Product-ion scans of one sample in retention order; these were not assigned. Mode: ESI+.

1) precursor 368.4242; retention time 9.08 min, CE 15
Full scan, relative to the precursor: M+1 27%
mz[123.1168] = 22
mz[162.0601] = 27
mz[174.0407] = 39
mz[180.9052] = 40
mz[193.0533] = 51
mz[234.1025] = 39
mz[242.1051] = 26
mz[281.0757] = 25
mz[282.8806] = 25
mz[298.3454] = 24
mz[304.8627] = 24
mz[309.9002] = 24
mz[331.2230] = 47
mz[368.4235] = 999

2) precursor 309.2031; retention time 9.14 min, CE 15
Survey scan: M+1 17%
mz[107.0613] = 999
mz[118.1031] = 902
mz[120.9991] = 709
mz[136.1719] = 757
mz[163.0344] = 596
mz[176.9940] = 628
mz[184.8897] = 983
mz[207.0416] = 580
mz[220.8699] = 838
mz[223.1677] = 693
mz[224.1912] = 580
mz[251.1343] = 854
mz[280.9685] = 580
mz[282.2076] = 725

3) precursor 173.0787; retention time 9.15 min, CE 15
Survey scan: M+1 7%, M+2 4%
mz[107.0709] = 203
mz[113.0699] = 550
mz[120.0789] = 261
mz[130.0653] = 289
mz[133.0663] = 999
mz[141.0570] = 680
mz[150.1010] = 246
mz[155.0755] = 217
mz[159.1032] = 217

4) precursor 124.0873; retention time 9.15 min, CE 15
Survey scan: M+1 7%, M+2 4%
mz[123.0933] = 699
mz[124.0864] = 999

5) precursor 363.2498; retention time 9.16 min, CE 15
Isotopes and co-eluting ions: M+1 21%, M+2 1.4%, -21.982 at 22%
mz[105.0346] = 475
mz[117.0950] = 500
mz[148.9266] = 599
mz[200.8734] = 575
mz[217.0881] = 549
mz[231.0620] = 425
mz[231.0876] = 500
mz[237.0309] = 549
mz[279.1983] = 999
mz[286.2687] = 824
mz[305.2276] = 599
mz[340.2624] = 450
mz[343.0864] = 575
mz[363.2527] = 502

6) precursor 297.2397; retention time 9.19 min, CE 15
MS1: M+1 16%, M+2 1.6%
mz[122.1099] = 289
mz[130.0719] = 150
mz[153.1022] = 180
mz[162.8080] = 184
mz[180.8464] = 150
mz[181.1548] = 150
mz[184.2312] = 243
mz[245.1044] = 192
mz[251.7455] = 226
mz[266.0975] = 184
mz[276.8477] = 247
mz[277.2520] = 184
mz[279.1542] = 230
mz[297.2390] = 999

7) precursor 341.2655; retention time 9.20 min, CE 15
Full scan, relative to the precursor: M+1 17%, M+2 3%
mz[139.8283] = 28
mz[171.0228] = 15
mz[184.8966] = 13
mz[197.2280] = 19
mz[228.1681] = 56
mz[247.7177] = 22
mz[268.8389] = 13
mz[269.1613] = 19
mz[273.3062] = 13
mz[287.0454] = 27
mz[297.0187] = 21
mz[297.1683] = 17
mz[326.8435] = 13
mz[341.2658] = 999

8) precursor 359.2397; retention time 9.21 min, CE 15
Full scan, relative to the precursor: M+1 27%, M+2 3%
mz[132.1750] = 45
mz[184.8901] = 90
mz[197.0764] = 35
mz[215.1279] = 48
mz[242.8471] = 51
mz[252.9917] = 44
mz[268.2990] = 46
mz[282.8650] = 46
mz[315.1397] = 51
mz[321.1838] = 35
mz[340.3029] = 65
mz[342.8436] = 53
mz[345.2274] = 55
mz[359.2380] = 999

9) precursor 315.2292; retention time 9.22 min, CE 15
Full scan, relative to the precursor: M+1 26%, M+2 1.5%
mz[130.0776] = 856
mz[154.9744] = 678
mz[167.0278] = 642
mz[173.1041] = 785
mz[174.1322] = 999
mz[175.1292] = 892
mz[188.0848] = 606
mz[215.8307] = 535
mz[218.1619] = 678
mz[222.8383] = 602
mz[247.0321] = 500
mz[274.7988] = 749
mz[303.7315] = 642
mz[315.2292] = 535

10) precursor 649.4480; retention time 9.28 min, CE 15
mz[104.9926] = 263
mz[147.0815] = 203
mz[184.8902] = 531
mz[223.9096] = 235
mz[282.8548] = 181
mz[294.2237] = 192
mz[311.0868] = 120
mz[312.8705] = 137
mz[414.3082] = 137
mz[448.7784] = 120
mz[532.3285] = 241
mz[602.6841] = 164
mz[635.0538] = 170
mz[649.4459] = 999

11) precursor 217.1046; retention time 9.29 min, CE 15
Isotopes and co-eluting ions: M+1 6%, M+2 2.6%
mz[105.0441] = 496
mz[115.0548] = 608
mz[142.0672] = 326
mz[143.0746] = 847
mz[152.1143] = 413
mz[199.0771] = 890
mz[217.1051] = 999

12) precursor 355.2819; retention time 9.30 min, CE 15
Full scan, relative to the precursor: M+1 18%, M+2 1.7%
mz[149.0191] = 95
mz[168.9198] = 70
mz[173.1315] = 59
mz[214.0587] = 95
mz[215.0641] = 92
mz[256.1541] = 81
mz[277.1208] = 59
mz[296.3288] = 88
mz[355.2810] = 999

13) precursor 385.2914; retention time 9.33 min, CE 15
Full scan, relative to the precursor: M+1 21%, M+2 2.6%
mz[153.0789] = 29
mz[163.8804] = 17
mz[171.0457] = 19
mz[178.1352] = 17
mz[184.8899] = 19
mz[197.8705] = 17
mz[199.9710] = 17
mz[223.1816] = 16
mz[240.8427] = 23
mz[324.2622] = 22
mz[330.2227] = 18
mz[358.3570] = 19
mz[367.8813] = 20
mz[385.2911] = 999

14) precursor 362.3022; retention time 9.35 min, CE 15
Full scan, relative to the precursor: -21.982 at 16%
mz[158.9630] = 711
mz[207.1190] = 442
mz[221.0849] = 519
mz[226.1062] = 423
mz[260.9908] = 538
mz[307.1556] = 538
mz[321.1322] = 365
mz[323.2021] = 461
mz[326.8394] = 403
mz[329.2517] = 403
mz[344.8131] = 384
mz[344.8481] = 999
mz[346.2090] = 365
mz[362.3022] = 615

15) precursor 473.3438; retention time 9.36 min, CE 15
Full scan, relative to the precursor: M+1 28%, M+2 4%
mz[134.9997] = 42
mz[135.0034] = 93
mz[200.8610] = 47
mz[244.8868] = 47
mz[268.8515] = 66
mz[279.0669] = 50
mz[281.1003] = 99
mz[322.3350] = 52
mz[338.9677] = 60
mz[339.9249] = 56
mz[344.3082] = 70
mz[381.6868] = 64
mz[429.7729] = 43
mz[473.3413] = 999

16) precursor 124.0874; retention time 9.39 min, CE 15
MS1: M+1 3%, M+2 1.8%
mz[100.1149] = 692
mz[101.1046] = 410
mz[107.1140] = 410
mz[112.0891] = 657
mz[116.0108] = 615
mz[117.0284] = 384
mz[117.8536] = 717
mz[118.0435] = 584
mz[122.0231] = 999
mz[122.0565] = 845
mz[124.0843] = 948

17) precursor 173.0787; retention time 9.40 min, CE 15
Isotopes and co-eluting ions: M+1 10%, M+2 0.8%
mz[115.0549] = 851
mz[130.0616] = 518
mz[132.0802] = 740
mz[135.0575] = 777
mz[146.0702] = 740
mz[147.0921] = 629
mz[158.0947] = 814
mz[159.0668] = 999
mz[160.1001] = 703

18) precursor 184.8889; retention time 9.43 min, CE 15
mz[105.0702] = 999
mz[142.9835] = 577
mz[171.0837] = 225
mz[174.0804] = 408

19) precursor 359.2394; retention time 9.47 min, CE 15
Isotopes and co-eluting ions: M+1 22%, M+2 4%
mz[120.8356] = 67
mz[129.0986] = 53
mz[129.8908] = 66
mz[153.8316] = 74
mz[157.9267] = 72
mz[178.7940] = 52
mz[268.9879] = 53
mz[278.2788] = 62
mz[289.1420] = 56
mz[290.7684] = 74
mz[301.1567] = 56
mz[305.1944] = 53
mz[338.6844] = 50
mz[359.2416] = 999

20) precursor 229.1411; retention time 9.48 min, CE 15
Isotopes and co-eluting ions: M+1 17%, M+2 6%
mz[122.0970] = 250
mz[148.0881] = 233
mz[160.0853] = 292
mz[162.1297] = 764
mz[168.0704] = 543
mz[172.1036] = 426
mz[173.0899] = 264
mz[174.1293] = 999
mz[185.1038] = 500
mz[186.1263] = 279
mz[188.1073] = 248
mz[189.0917] = 247
mz[200.0258] = 382
mz[214.0582] = 367

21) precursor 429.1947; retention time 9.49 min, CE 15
mz[158.9652] = 999
mz[184.8887] = 267
mz[184.9771] = 299
mz[205.0128] = 228
mz[226.9551] = 260
mz[246.1834] = 197
mz[268.1694] = 228
mz[310.2834] = 362
mz[312.2968] = 456
mz[331.1807] = 212
mz[389.1951] = 275
mz[416.9453] = 220
mz[425.2975] = 267
mz[429.1995] = 220

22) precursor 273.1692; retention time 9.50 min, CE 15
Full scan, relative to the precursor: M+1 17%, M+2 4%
mz[109.1013] = 999
mz[111.0002] = 540
mz[120.0825] = 486
mz[175.1282] = 513
mz[180.0641] = 486
mz[180.0814] = 459
mz[189.0976] = 486
mz[206.1301] = 702
mz[212.1586] = 567
mz[215.1176] = 999
mz[215.1358] = 702
mz[218.1532] = 567
mz[221.0200] = 864
mz[273.1725] = 972

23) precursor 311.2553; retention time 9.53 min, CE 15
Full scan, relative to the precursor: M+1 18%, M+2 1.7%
mz[120.8486] = 58
mz[130.0588] = 54
mz[144.1122] = 91
mz[159.1244] = 45
mz[184.8875] = 109
mz[193.0442] = 58
mz[201.7946] = 56
mz[210.9463] = 54
mz[212.8715] = 48
mz[241.1533] = 45
mz[244.2192] = 60
mz[260.2531] = 47
mz[271.9117] = 80
mz[311.2548] = 999

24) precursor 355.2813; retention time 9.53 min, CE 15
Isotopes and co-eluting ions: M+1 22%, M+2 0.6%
mz[110.8593] = 20
mz[115.9890] = 19
mz[181.1230] = 20
mz[185.1869] = 12
mz[200.9045] = 14
mz[215.0803] = 14
mz[226.9906] = 15
mz[237.0748] = 16
mz[253.1771] = 15
mz[282.8737] = 25
mz[303.0523] = 12
mz[314.0301] = 14
mz[338.1817] = 16
mz[355.2808] = 999

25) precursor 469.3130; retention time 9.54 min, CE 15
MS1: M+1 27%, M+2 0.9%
mz[128.9537] = 103
mz[130.9578] = 45
mz[140.0664] = 49
mz[184.8897] = 144
mz[264.9260] = 49
mz[267.0450] = 78
mz[330.8785] = 58
mz[350.9157] = 52
mz[357.3869] = 66
mz[422.9558] = 58
mz[428.9470] = 41
mz[436.4755] = 41
mz[464.1653] = 41
mz[469.3117] = 999

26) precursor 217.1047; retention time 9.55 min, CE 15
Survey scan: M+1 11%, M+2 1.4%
mz[109.0762] = 717
mz[115.0523] = 999
mz[117.0697] = 586
mz[145.0846] = 348
mz[152.1333] = 673
mz[159.0934] = 348
mz[170.0981] = 673
mz[172.1102] = 845
mz[173.1045] = 434
mz[175.0853] = 345
mz[178.0973] = 803
mz[189.0496] = 391
mz[217.1013] = 695

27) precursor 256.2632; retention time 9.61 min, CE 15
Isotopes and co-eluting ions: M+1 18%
mz[114.0024] = 314
mz[130.0678] = 389
mz[135.1161] = 551
mz[148.1126] = 999
mz[149.1070] = 259
mz[156.9182] = 684
mz[187.1443] = 278
mz[200.1108] = 389
mz[201.1168] = 259
mz[210.2374] = 333
mz[213.1135] = 518
mz[233.2814] = 278
mz[241.9897] = 444

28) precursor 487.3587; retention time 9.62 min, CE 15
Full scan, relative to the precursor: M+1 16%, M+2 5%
mz[158.9673] = 75
mz[200.9521] = 96
mz[201.0253] = 90
mz[228.9479] = 84
mz[263.8651] = 78
mz[267.8706] = 75
mz[274.1689] = 81
mz[295.0126] = 171
mz[355.1577] = 67
mz[384.7761] = 72
mz[418.1779] = 107
mz[459.9566] = 84
mz[480.5291] = 122
mz[487.3593] = 999

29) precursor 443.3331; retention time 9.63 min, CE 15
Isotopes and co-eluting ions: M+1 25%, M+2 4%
mz[103.1351] = 127
mz[164.1826] = 102
mz[182.8974] = 73
mz[184.8865] = 138
mz[237.2397] = 109
mz[262.8631] = 73
mz[315.1558] = 120
mz[332.2086] = 80
mz[341.2311] = 87
mz[400.7924] = 91
mz[421.9211] = 87
mz[422.9065] = 149
mz[426.7983] = 109
mz[443.3350] = 999

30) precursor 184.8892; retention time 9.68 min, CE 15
mz[137.9950] = 870
mz[142.0391] = 829
mz[153.8587] = 644
mz[158.9177] = 902
mz[168.0792] = 999

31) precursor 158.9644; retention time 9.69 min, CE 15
mz[120.0669] = 999
mz[144.0835] = 656
mz[156.0816] = 687

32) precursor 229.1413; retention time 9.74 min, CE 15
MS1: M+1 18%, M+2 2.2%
mz[107.0634] = 340
mz[109.0704] = 613
mz[110.0712] = 818
mz[110.0988] = 795
mz[123.0962] = 545
mz[128.0642] = 659
mz[159.0933] = 522
mz[161.1099] = 409
mz[172.0745] = 704
mz[172.0860] = 386
mz[175.1013] = 363
mz[191.1408] = 636
mz[196.1101] = 726
mz[229.1434] = 999

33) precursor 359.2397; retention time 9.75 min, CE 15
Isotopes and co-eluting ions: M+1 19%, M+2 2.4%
mz[124.0454] = 46
mz[158.9644] = 34
mz[174.9754] = 42
mz[230.0990] = 26
mz[231.0960] = 37
mz[255.1610] = 42
mz[268.3000] = 88
mz[295.0889] = 35
mz[312.0439] = 39
mz[359.2411] = 999

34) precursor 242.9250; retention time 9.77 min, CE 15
mz[114.0931] = 805
mz[121.0881] = 497
mz[124.0859] = 527
mz[149.1216] = 549
mz[159.0926] = 500
mz[162.1018] = 500
mz[163.0842] = 666
mz[164.1928] = 638
mz[173.0524] = 999
mz[183.0354] = 444
mz[198.0629] = 444
mz[204.1235] = 494
mz[226.1127] = 444

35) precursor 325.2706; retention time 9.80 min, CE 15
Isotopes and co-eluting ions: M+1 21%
mz[107.1102] = 144
mz[141.0250] = 205
mz[155.0679] = 153
mz[163.9507] = 175
mz[193.2485] = 162
mz[200.9168] = 148
mz[219.0278] = 214
mz[239.8539] = 162
mz[256.8564] = 179
mz[260.0726] = 183
mz[282.0897] = 223
mz[300.0384] = 201
mz[312.7120] = 140
mz[325.2708] = 999

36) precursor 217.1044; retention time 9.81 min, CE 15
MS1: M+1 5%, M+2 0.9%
mz[117.0553] = 287
mz[120.0825] = 385
mz[128.0593] = 375
mz[131.0502] = 444
mz[180.0801] = 361
mz[202.0854] = 416
mz[203.1414] = 389
mz[217.1062] = 999

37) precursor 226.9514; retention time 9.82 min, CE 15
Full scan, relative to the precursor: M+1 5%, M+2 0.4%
mz[116.0426] = 994
mz[121.0899] = 388
mz[121.1035] = 412
mz[143.0880] = 437
mz[145.0766] = 411
mz[154.0779] = 655
mz[169.0889] = 534
mz[170.0965] = 631
mz[184.0978] = 999
mz[186.0831] = 994
mz[186.8950] = 509
mz[189.1174] = 461
mz[213.1135] = 411
mz[224.1698] = 558

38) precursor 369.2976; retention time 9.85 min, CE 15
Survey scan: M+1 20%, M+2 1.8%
mz[126.9411] = 194
mz[132.1039] = 179
mz[132.1749] = 358
mz[138.1041] = 199
mz[184.9818] = 263
mz[230.9899] = 273
mz[255.8885] = 184
mz[267.0788] = 179
mz[279.1253] = 164
mz[314.8765] = 179
mz[315.7339] = 204
mz[354.3463] = 179
mz[366.9806] = 164
mz[369.2987] = 999

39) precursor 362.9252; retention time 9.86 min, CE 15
mz[109.8625] = 489
mz[132.0394] = 574
mz[184.8895] = 701
mz[185.0382] = 872
mz[195.0901] = 638
mz[213.8607] = 723
mz[215.1889] = 553
mz[225.0362] = 531
mz[280.8716] = 680
mz[289.0335] = 404
mz[320.9075] = 935
mz[324.9821] = 999
mz[327.3371] = 786
mz[360.8435] = 425

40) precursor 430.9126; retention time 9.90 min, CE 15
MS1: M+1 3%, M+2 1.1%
mz[116.0469] = 225
mz[158.9608] = 999
mz[222.9050] = 239
mz[249.0499] = 252
mz[280.7561] = 199
mz[310.1263] = 358
mz[317.0993] = 212
mz[334.0144] = 292
mz[363.0887] = 318
mz[387.2390] = 278

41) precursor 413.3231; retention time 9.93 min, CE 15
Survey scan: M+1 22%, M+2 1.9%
mz[146.8630] = 35
mz[158.0332] = 41
mz[187.2129] = 36
mz[204.9646] = 34
mz[274.0995] = 34
mz[333.8517] = 49
mz[337.1599] = 37
mz[343.3239] = 47
mz[361.7312] = 77
mz[365.0446] = 43
mz[379.0305] = 38
mz[389.0392] = 40
mz[390.0671] = 37
mz[413.3232] = 999

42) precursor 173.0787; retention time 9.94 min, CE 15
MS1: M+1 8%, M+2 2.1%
mz[116.8698] = 213
mz[128.0616] = 400
mz[130.0631] = 283
mz[130.0670] = 739
mz[133.0651] = 360
mz[133.0812] = 186
mz[134.0990] = 253
mz[142.0520] = 279
mz[144.0794] = 999
mz[145.0884] = 186
mz[146.0919] = 277
mz[149.1065] = 200

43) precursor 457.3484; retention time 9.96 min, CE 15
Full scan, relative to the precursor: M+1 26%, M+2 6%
mz[130.8642] = 163
mz[185.8900] = 293
mz[208.8846] = 202
mz[225.8937] = 168
mz[258.9886] = 110
mz[269.1716] = 178
mz[275.2970] = 269
mz[278.0709] = 125
mz[331.1479] = 91
mz[332.0290] = 96
mz[332.8926] = 106
mz[333.1121] = 125
mz[333.3427] = 96
mz[457.3471] = 999

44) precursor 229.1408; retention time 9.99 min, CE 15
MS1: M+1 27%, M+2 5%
mz[107.0607] = 642
mz[118.9923] = 518
mz[131.0745] = 892
mz[133.0789] = 999
mz[134.1498] = 553
mz[134.8563] = 660
mz[142.0858] = 606
mz[145.1529] = 553
mz[146.8219] = 606
mz[148.0873] = 928
mz[160.1015] = 482
mz[172.1122] = 606
mz[196.1451] = 642
mz[224.0416] = 803

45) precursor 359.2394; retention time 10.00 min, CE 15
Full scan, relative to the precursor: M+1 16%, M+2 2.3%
mz[133.0887] = 39
mz[138.1302] = 19
mz[224.0300] = 32
mz[252.1306] = 26
mz[259.2346] = 24
mz[263.0739] = 77
mz[285.8365] = 31
mz[306.0843] = 39
mz[313.1904] = 45
mz[328.7191] = 22
mz[342.2249] = 27
mz[343.7709] = 26
mz[353.1542] = 37
mz[359.2394] = 999

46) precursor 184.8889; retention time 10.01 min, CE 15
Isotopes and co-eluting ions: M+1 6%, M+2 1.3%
mz[106.0744] = 577
mz[114.1042] = 763
mz[144.0527] = 999
mz[147.0943] = 577
mz[170.0876] = 577

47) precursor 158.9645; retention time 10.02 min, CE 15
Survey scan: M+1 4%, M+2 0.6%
mz[123.0802] = 441
mz[134.0776] = 888
mz[141.0548] = 833
mz[143.0593] = 551
mz[144.0685] = 527
mz[144.0812] = 999
mz[145.0624] = 416
mz[147.0815] = 583

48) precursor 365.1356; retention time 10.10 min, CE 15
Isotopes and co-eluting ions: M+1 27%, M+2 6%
mz[162.0517] = 107
mz[206.0959] = 226
mz[209.2362] = 291
mz[226.2157] = 89
mz[311.1218] = 113
mz[319.7699] = 137
mz[323.0297] = 178
mz[323.9549] = 89
mz[365.1363] = 999

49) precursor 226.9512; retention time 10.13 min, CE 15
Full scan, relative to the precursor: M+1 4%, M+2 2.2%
mz[119.9360] = 779
mz[141.1422] = 609
mz[146.8854] = 609
mz[147.0501] = 999
mz[151.8778] = 634
mz[167.1178] = 560
mz[170.0809] = 707
mz[171.0922] = 682
mz[180.8171] = 585
mz[180.9551] = 682
mz[190.0362] = 658
mz[204.9516] = 731
mz[205.0262] = 950
mz[213.1136] = 755

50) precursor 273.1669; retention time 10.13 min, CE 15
mz[148.0532] = 250
mz[164.1093] = 263
mz[189.1212] = 513
mz[196.1130] = 289
mz[197.1120] = 697
mz[204.1040] = 368
mz[213.1304] = 250
mz[217.1076] = 473
mz[228.2130] = 223
mz[230.1400] = 329
mz[231.1958] = 250
mz[235.0887] = 434
mz[259.1555] = 355
mz[273.1683] = 999

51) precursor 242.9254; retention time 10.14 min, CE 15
mz[118.1158] = 410
mz[124.0801] = 461
mz[124.0884] = 589
mz[145.0739] = 506
mz[161.0210] = 410
mz[162.0934] = 538
mz[165.1103] = 512
mz[173.0847] = 589
mz[183.0878] = 563
mz[188.1183] = 615
mz[196.1068] = 563
mz[202.0688] = 999
mz[203.0895] = 359
mz[228.1499] = 845

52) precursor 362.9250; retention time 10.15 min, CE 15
mz[118.0696] = 999
mz[140.0663] = 285
mz[175.9481] = 571
mz[181.0863] = 268
mz[206.0985] = 589
mz[230.0869] = 500
mz[239.9723] = 285
mz[251.1217] = 357
mz[284.2914] = 303
mz[328.2003] = 285
mz[328.7324] = 303
mz[350.0110] = 482

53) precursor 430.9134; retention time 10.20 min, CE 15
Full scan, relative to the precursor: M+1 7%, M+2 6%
mz[158.9630] = 999
mz[183.0146] = 503
mz[184.8895] = 497
mz[185.8865] = 503
mz[191.1133] = 402
mz[295.9451] = 552
mz[308.2946] = 704
mz[347.8107] = 377
mz[378.3399] = 352

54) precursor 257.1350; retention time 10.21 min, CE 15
mz[157.0878] = 907
mz[162.0939] = 441
mz[171.1214] = 470
mz[176.1190] = 617
mz[179.1004] = 411
mz[179.1159] = 588
mz[198.1013] = 529
mz[200.0822] = 617
mz[200.1368] = 999
mz[230.0887] = 735

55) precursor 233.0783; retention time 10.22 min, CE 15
mz[117.0465] = 999
mz[133.0911] = 512
mz[134.0693] = 853
mz[148.1038] = 701
mz[151.0990] = 707
mz[159.0913] = 512
mz[160.1128] = 439
mz[164.0725] = 463
mz[167.9891] = 463
mz[217.1972] = 682
mz[218.0874] = 779
mz[220.1161] = 901

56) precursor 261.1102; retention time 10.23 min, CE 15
mz[120.0684] = 970
mz[123.0633] = 999
mz[136.1034] = 742
mz[148.0758] = 400
mz[161.0733] = 657
mz[162.1278] = 428
mz[166.0510] = 999
mz[202.1100] = 685
mz[216.1797] = 428
mz[221.1357] = 428

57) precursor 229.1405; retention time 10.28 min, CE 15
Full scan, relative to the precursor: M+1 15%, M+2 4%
mz[131.0618] = 375
mz[140.0313] = 464
mz[148.0879] = 999
mz[171.1376] = 339
mz[174.1253] = 303
mz[175.0889] = 553
mz[185.1124] = 535
mz[189.0647] = 410
mz[191.1017] = 428
mz[198.0838] = 464
mz[206.0891] = 499
mz[211.1332] = 285
mz[213.1081] = 268
mz[229.1430] = 324

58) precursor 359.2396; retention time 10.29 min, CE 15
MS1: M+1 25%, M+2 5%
mz[156.0409] = 52
mz[183.1336] = 80
mz[184.8863] = 52
mz[185.1185] = 44
mz[246.0110] = 80
mz[259.1025] = 39
mz[259.1559] = 41
mz[264.1134] = 61
mz[313.1279] = 52
mz[333.1441] = 41
mz[338.3070] = 94
mz[352.4194] = 61
mz[359.2420] = 999

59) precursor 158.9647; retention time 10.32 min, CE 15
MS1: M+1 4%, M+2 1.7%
mz[112.0243] = 536
mz[116.0760] = 609
mz[121.0785] = 463
mz[123.8303] = 366
mz[144.0823] = 682
mz[146.0073] = 926
mz[147.0625] = 463
mz[147.1827] = 999
mz[147.8344] = 901
mz[150.1206] = 950

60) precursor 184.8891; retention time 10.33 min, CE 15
mz[104.0463] = 624
mz[118.0651] = 999
mz[119.0859] = 937
mz[146.0826] = 562
mz[154.0619] = 905
mz[158.8775] = 437
mz[183.0925] = 780

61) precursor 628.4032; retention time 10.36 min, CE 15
mz[170.9994] = 863
mz[178.9715] = 681
mz[244.8848] = 818
mz[355.1452] = 818
mz[370.8304] = 999
mz[434.9416] = 818

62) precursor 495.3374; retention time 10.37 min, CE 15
mz[140.0685] = 263
mz[158.9588] = 276
mz[184.8897] = 523
mz[185.9046] = 386
mz[207.1040] = 280
mz[224.0342] = 403
mz[226.9551] = 456
mz[246.8416] = 315
mz[268.0626] = 263
mz[310.1172] = 579
mz[342.9410] = 368
mz[343.2342] = 859
mz[429.2921] = 561
mz[495.3346] = 999

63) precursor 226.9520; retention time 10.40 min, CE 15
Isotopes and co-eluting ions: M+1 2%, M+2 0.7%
mz[106.0647] = 535
mz[118.0650] = 999
mz[143.0910] = 769
mz[157.0999] = 836
mz[160.9271] = 795
mz[165.0703] = 936
mz[173.0555] = 699
mz[179.8340] = 702
mz[183.0920] = 568
mz[199.0989] = 635
mz[201.0330] = 769
mz[213.1169] = 635
mz[213.1295] = 535
mz[214.1230] = 501

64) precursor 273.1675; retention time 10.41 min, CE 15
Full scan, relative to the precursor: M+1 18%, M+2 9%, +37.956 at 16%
mz[146.0971] = 85
mz[166.0632] = 139
mz[174.1022] = 167
mz[176.1402] = 110
mz[188.0697] = 115
mz[191.1016] = 115
mz[217.1027] = 81
mz[230.0673] = 121
mz[256.1282] = 139
mz[258.8234] = 92
mz[273.1673] = 999

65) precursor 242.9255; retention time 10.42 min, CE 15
mz[112.0937] = 176
mz[120.0814] = 263
mz[121.0762] = 296
mz[156.1358] = 351
mz[186.0952] = 999
mz[226.1202] = 252

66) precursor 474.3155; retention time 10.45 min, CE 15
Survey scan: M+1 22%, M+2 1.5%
mz[148.8896] = 757
mz[156.9784] = 824
mz[184.8867] = 848
mz[184.8927] = 609
mz[202.1798] = 606
mz[204.0283] = 606
mz[226.9433] = 639
mz[245.2303] = 707
mz[283.9294] = 707
mz[288.0399] = 589
mz[351.3566] = 858
mz[363.3423] = 690
mz[458.0875] = 723
mz[474.3190] = 999

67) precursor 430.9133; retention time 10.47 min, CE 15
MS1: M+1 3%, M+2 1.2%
mz[110.0883] = 221
mz[136.0782] = 335
mz[145.9784] = 337
mz[151.1382] = 258
mz[158.9618] = 467
mz[161.0164] = 260
mz[184.0776] = 285
mz[184.8846] = 311
mz[354.2068] = 272
mz[371.1667] = 519
mz[373.2739] = 311
mz[387.0323] = 208
mz[399.2379] = 895
mz[410.9820] = 999

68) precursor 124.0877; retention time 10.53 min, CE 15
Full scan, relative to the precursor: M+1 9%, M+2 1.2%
mz[104.0756] = 666
mz[104.8963] = 526
mz[106.0664] = 999
mz[121.1338] = 720

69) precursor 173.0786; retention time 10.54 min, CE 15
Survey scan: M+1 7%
mz[105.9286] = 409
mz[116.0491] = 353
mz[117.0483] = 447
mz[127.0547] = 411
mz[131.0612] = 392
mz[134.0735] = 999
mz[135.0440] = 431
mz[135.0909] = 372
mz[144.0807] = 509
mz[157.0884] = 294
mz[158.0724] = 450
mz[158.0966] = 548
mz[160.0969] = 313
mz[161.0683] = 353

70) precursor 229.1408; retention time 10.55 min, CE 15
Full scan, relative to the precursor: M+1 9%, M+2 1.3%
mz[104.0520] = 254
mz[147.1017] = 761
mz[148.0768] = 238
mz[148.0889] = 634
mz[149.0791] = 202
mz[149.0842] = 385
mz[149.1043] = 285
mz[159.1026] = 999
mz[174.1295] = 888
mz[184.0956] = 539
mz[188.1216] = 365
mz[189.0795] = 285
mz[189.1096] = 698
mz[229.1388] = 535

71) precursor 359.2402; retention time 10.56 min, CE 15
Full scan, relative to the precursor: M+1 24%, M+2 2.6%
mz[119.0864] = 75
mz[146.0994] = 72
mz[157.1538] = 98
mz[158.9644] = 173
mz[262.1838] = 147
mz[268.1058] = 72
mz[270.7413] = 64
mz[303.7993] = 60
mz[327.3658] = 90
mz[344.1065] = 102
mz[359.2357] = 814
mz[359.2422] = 999

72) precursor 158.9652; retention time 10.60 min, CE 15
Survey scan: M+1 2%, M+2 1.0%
mz[103.0592] = 575
mz[103.0947] = 636
mz[115.0544] = 575
mz[134.0986] = 666
mz[135.1475] = 605
mz[151.1601] = 999

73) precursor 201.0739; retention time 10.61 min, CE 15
mz[106.0653] = 959
mz[121.0869] = 280
mz[127.0570] = 395
mz[130.0355] = 280
mz[132.0821] = 999
mz[136.0882] = 519
mz[145.0775] = 819
mz[160.1101] = 320
mz[161.0822] = 400
mz[162.0241] = 480
mz[191.8364] = 396

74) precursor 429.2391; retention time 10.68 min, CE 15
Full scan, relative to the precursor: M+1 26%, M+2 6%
mz[112.9964] = 405
mz[156.9851] = 486
mz[157.1867] = 729
mz[158.9657] = 486
mz[227.0288] = 432
mz[238.2539] = 999
mz[277.9669] = 891
mz[294.8153] = 432
mz[364.2261] = 621
mz[400.1361] = 513

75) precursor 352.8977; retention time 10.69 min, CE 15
mz[149.0949] = 534
mz[179.1600] = 999
mz[189.1004] = 702
mz[198.1072] = 567
mz[216.9211] = 513
mz[224.0502] = 594

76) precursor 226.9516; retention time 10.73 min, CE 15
mz[145.0765] = 999
mz[159.0797] = 593
mz[171.0913] = 843
mz[172.0907] = 468
mz[173.0839] = 713
mz[184.0968] = 810
mz[188.1459] = 874
mz[198.0875] = 437

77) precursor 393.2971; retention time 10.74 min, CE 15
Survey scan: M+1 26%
mz[102.0329] = 726
mz[132.9450] = 659
mz[135.0011] = 931
mz[158.9996] = 999
mz[165.0593] = 500
mz[216.9144] = 704
mz[222.9066] = 726
mz[273.9496] = 500
mz[307.0524] = 454
mz[310.8304] = 613
mz[329.2392] = 500
mz[335.9033] = 500
mz[372.3244] = 613
mz[393.3025] = 726

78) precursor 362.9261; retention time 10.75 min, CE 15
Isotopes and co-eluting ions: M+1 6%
mz[158.9630] = 271
mz[184.8895] = 254
mz[207.9728] = 372
mz[214.9569] = 288
mz[221.1125] = 999
mz[248.0866] = 423
mz[264.1453] = 593
mz[267.9836] = 356
mz[305.7899] = 423
mz[309.7564] = 271
mz[311.0767] = 254
mz[333.2798] = 356
mz[344.0579] = 390
mz[347.9695] = 406

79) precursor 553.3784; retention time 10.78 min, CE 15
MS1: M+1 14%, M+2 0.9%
mz[200.1862] = 131
mz[225.2351] = 121
mz[242.8462] = 99
mz[274.3162] = 97
mz[297.8491] = 189
mz[328.7334] = 87
mz[364.9968] = 102
mz[397.7525] = 94
mz[478.9901] = 87
mz[484.3609] = 114
mz[493.4052] = 157
mz[497.9148] = 94
mz[530.4761] = 87
mz[553.3793] = 999

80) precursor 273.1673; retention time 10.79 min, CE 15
mz[119.0738] = 151
mz[134.0950] = 162
mz[151.1075] = 636
mz[159.0791] = 215
mz[166.1599] = 162
mz[176.1047] = 194
mz[176.1127] = 215
mz[187.1609] = 302
mz[202.1454] = 442
mz[234.1353] = 205
mz[264.1462] = 237
mz[273.1641] = 999

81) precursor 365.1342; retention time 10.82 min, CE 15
mz[244.9163] = 476
mz[306.1429] = 999
mz[310.1334] = 404
mz[324.2000] = 975

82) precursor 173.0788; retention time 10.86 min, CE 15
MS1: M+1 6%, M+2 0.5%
mz[101.9691] = 759
mz[118.0648] = 999
mz[124.8788] = 687
mz[127.8367] = 584
mz[129.0603] = 819
mz[132.0928] = 538
mz[133.9247] = 666
mz[135.8763] = 640
mz[136.0883] = 536
mz[145.0765] = 589
mz[145.0847] = 999
mz[149.1080] = 589
mz[161.8655] = 717
mz[168.0119] = 794

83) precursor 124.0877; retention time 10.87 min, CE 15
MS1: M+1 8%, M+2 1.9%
mz[105.6184] = 184
mz[124.0877] = 999

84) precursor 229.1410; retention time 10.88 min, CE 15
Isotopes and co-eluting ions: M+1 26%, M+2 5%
mz[134.0381] = 586
mz[136.0892] = 456
mz[146.0683] = 608
mz[147.1022] = 673
mz[149.0737] = 456
mz[149.0842] = 521
mz[162.0909] = 496
mz[172.0936] = 456
mz[173.1255] = 456
mz[174.1286] = 695
mz[185.0941] = 999
mz[189.1155] = 456
mz[203.1199] = 456
mz[213.1063] = 434

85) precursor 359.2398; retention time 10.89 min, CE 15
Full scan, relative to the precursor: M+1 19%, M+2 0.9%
mz[103.0561] = 87
mz[138.1278] = 29
mz[221.1073] = 26
mz[222.9055] = 67
mz[255.2318] = 29
mz[302.2111] = 34
mz[303.1733] = 26
mz[354.1852] = 72
mz[359.2411] = 999

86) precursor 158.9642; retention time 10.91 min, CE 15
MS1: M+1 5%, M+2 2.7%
mz[103.9918] = 999
mz[111.9739] = 647
mz[122.1003] = 333
mz[122.9610] = 407
mz[124.9227] = 407
mz[130.8924] = 407
mz[131.9442] = 518
mz[136.9183] = 518
mz[142.0625] = 500
mz[143.0745] = 666
mz[145.0743] = 426
mz[153.1216] = 370
mz[156.0438] = 351
mz[157.0926] = 444

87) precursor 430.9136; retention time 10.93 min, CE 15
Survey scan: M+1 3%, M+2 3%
mz[151.1241] = 457
mz[158.9652] = 457
mz[161.0168] = 428
mz[227.0231] = 428
mz[231.0994] = 799
mz[236.9822] = 914
mz[258.2792] = 999
mz[283.2677] = 571
mz[324.3231] = 428
mz[344.8114] = 399
mz[349.1604] = 457
mz[381.8109] = 799
mz[386.2471] = 571
mz[388.7394] = 914

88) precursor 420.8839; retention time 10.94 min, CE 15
mz[165.1109] = 294
mz[218.0905] = 450
mz[218.9211] = 803
mz[230.1436] = 274
mz[307.3821] = 431
mz[309.1335] = 744
mz[312.1613] = 372
mz[389.2393] = 431
mz[394.6711] = 666
mz[401.9803] = 999

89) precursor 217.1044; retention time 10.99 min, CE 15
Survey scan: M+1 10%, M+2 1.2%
mz[134.1316] = 464
mz[143.1822] = 585
mz[149.8618] = 464
mz[159.0877] = 392
mz[160.0990] = 464
mz[161.8664] = 446
mz[164.9469] = 464
mz[165.2165] = 571
mz[167.1698] = 446
mz[176.0930] = 464
mz[184.8254] = 820
mz[196.0003] = 999
mz[212.0490] = 410
mz[217.1054] = 749

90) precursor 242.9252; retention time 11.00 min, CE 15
mz[103.9444] = 777
mz[122.9001] = 602
mz[123.0684] = 301
mz[131.0766] = 365
mz[133.0782] = 523
mz[164.1038] = 523
mz[169.0223] = 301
mz[203.9205] = 396
mz[218.9587] = 333
mz[221.8698] = 714
mz[226.1292] = 365
mz[227.1177] = 301
mz[236.1616] = 301
mz[241.0467] = 999

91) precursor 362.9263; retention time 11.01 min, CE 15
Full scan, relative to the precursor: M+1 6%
mz[120.0795] = 482
mz[149.8295] = 534
mz[173.1127] = 999
mz[177.2029] = 310
mz[224.0308] = 362
mz[264.2687] = 758
mz[298.1770] = 568
mz[304.7172] = 276
mz[354.3810] = 603

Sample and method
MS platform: Waters SYNAPT G2-S
